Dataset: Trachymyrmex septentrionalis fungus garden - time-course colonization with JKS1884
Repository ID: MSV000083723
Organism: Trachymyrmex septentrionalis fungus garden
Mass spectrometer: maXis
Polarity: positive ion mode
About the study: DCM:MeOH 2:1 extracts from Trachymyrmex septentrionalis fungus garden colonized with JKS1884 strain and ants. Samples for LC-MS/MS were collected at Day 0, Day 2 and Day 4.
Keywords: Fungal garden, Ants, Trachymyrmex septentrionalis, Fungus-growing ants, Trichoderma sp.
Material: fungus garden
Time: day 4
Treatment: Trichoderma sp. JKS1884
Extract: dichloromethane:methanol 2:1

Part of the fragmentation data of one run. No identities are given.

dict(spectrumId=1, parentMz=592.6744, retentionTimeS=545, peaks=[(121.1079, 1), (159.1236, 1), (170.1025, 1), (213.1688, 1), (223.1322, 1), (235.1284, 1), (259.2050, 1), (269.2215, 1), (278.2137, 1), (284.3307, 1), (307.1140, 1), (310.3116, 1), (323.1626, 1), (340.3988, 1), (356.3870, 1), (565.2729, 1), (590.6599, 1), (592.6733, 100)])

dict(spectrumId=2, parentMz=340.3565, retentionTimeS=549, peaks=[(338.3415, 2), (340.3565, 100)])

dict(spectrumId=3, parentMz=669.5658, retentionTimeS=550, peaks=[(109.1082, 22), (121.1056, 35), (135.1204, 31), (163.1510, 100), (181.1604, 96), (191.1779, 23), (199.1732, 24), (209.1929, 30), (219.2106, 31), (237.2191, 52), (311.2949, 21), (313.2757, 20), (361.3112, 52), (379.3193, 52), (380.3218, 24), (417.3723, 43), (435.3842, 21), (507.4043, 19)])

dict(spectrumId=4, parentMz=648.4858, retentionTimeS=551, peaks=[(190.1243, 8), (207.1012, 16), (245.1200, 4), (263.1257, 16), (286.1451, 14), (304.1549, 6), (313.2755, 4), (322.1674, 5), (350.1585, 4), (378.2254, 3), (379.2331, 3), (407.2785, 6), (519.3636, 100), (520.3689, 27), (521.3768, 5), (559.3906, 5), (629.4677, 4), (648.4802, 3)])

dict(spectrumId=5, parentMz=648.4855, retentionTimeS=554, peaks=[(190.1249, 58), (193.0523, 19), (217.1261, 16), (229.0664, 17), (245.1164, 39), (263.1314, 19), (286.1456, 100), (287.1472, 20), (304.1588, 74), (305.1540, 15), (322.1683, 33), (378.2291, 28), (434.2950, 33), (490.3572, 30), (519.3605, 57), (520.3673, 25), (537.2773, 22), (559.3992, 28)])

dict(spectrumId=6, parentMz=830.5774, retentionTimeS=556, peaks=[(260.1605, 5), (261.1500, 4), (271.1497, 4), (272.1666, 7), (288.1589, 11), (304.1599, 6), (306.1717, 8), (316.1544, 4), (334.1662, 13), (352.1776, 10), (353.1789, 5), (658.4274, 9), (710.5299, 5), (718.4545, 6), (770.5465, 21), (771.5576, 8), (828.5646, 7), (830.5747, 100)])

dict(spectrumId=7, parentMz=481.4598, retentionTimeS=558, peaks=[(97.0695, 11), (107.0919, 29), (121.1048, 22), (133.1066, 14), (135.1190, 11), (137.1010, 12), (138.1030, 12), (147.1227, 25), (161.1336, 14), (163.1472, 10), (189.1631, 10), (228.2677, 13), (244.2616, 10), (256.3015, 14), (284.3267, 13), (363.3571, 13), (413.4125, 22), (479.4431, 100)])

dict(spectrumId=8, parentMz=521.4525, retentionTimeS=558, peaks=[(165.0511, 6), (175.1153, 7), (177.0036, 6), (242.2843, 11), (268.2952, 15), (270.2823, 5), (270.3141, 14), (272.3025, 11), (285.3277, 5), (296.3226, 20), (300.3347, 5), (301.0647, 5), (352.3984, 6), (382.1874, 5), (506.5560, 10), (519.3425, 7), (519.4555, 10), (521.4507, 100)])

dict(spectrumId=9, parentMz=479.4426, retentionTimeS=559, peaks=[(95.0925, 3), (105.0574, 3), (116.0761, 3), (149.1331, 4), (207.1372, 3), (215.1742, 12), (216.1852, 3), (225.1155, 3), (228.2733, 5), (256.2971, 4), (267.2648, 3), (284.3317, 4), (328.3504, 3), (359.2224, 3), (413.4110, 4), (443.3626, 3), (461.2346, 3), (479.4423, 100)])

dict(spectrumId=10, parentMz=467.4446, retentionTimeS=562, peaks=[(95.0939, 53), (109.1065, 65), (111.1219, 45), (119.0916, 62), (121.1056, 54), (123.1195, 38), (133.1046, 100), (135.1196, 39), (137.1367, 35), (147.1192, 66), (149.1360, 48), (151.1137, 31), (161.1352, 74), (175.1468, 39), (179.1456, 29), (189.1644, 51), (413.4122, 53), (414.4162, 37)])

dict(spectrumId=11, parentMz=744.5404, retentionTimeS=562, peaks=[(184.0715, 3), (251.0933, 29), (262.1470, 5), (264.2691, 12), (265.2618, 5), (308.1509, 13), (309.1607, 4), (489.3342, 3), (572.3856, 9), (573.3860, 4), (605.5499, 15), (606.5562, 6), (632.4141, 10), (633.4082, 4), (684.5164, 12), (685.5197, 5), (742.5247, 13), (744.5386, 100)])

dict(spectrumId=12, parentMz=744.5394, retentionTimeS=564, peaks=[(109.1056, 7), (216.1017, 9), (234.1474, 7), (262.1398, 6), (265.2655, 6), (280.1508, 7), (290.1377, 7), (308.1475, 14), (460.2637, 6), (572.3846, 8), (605.5482, 18), (606.5457, 7), (632.4165, 15), (633.4255, 8), (684.5170, 19), (685.5322, 6), (742.5272, 15), (744.5393, 100)])
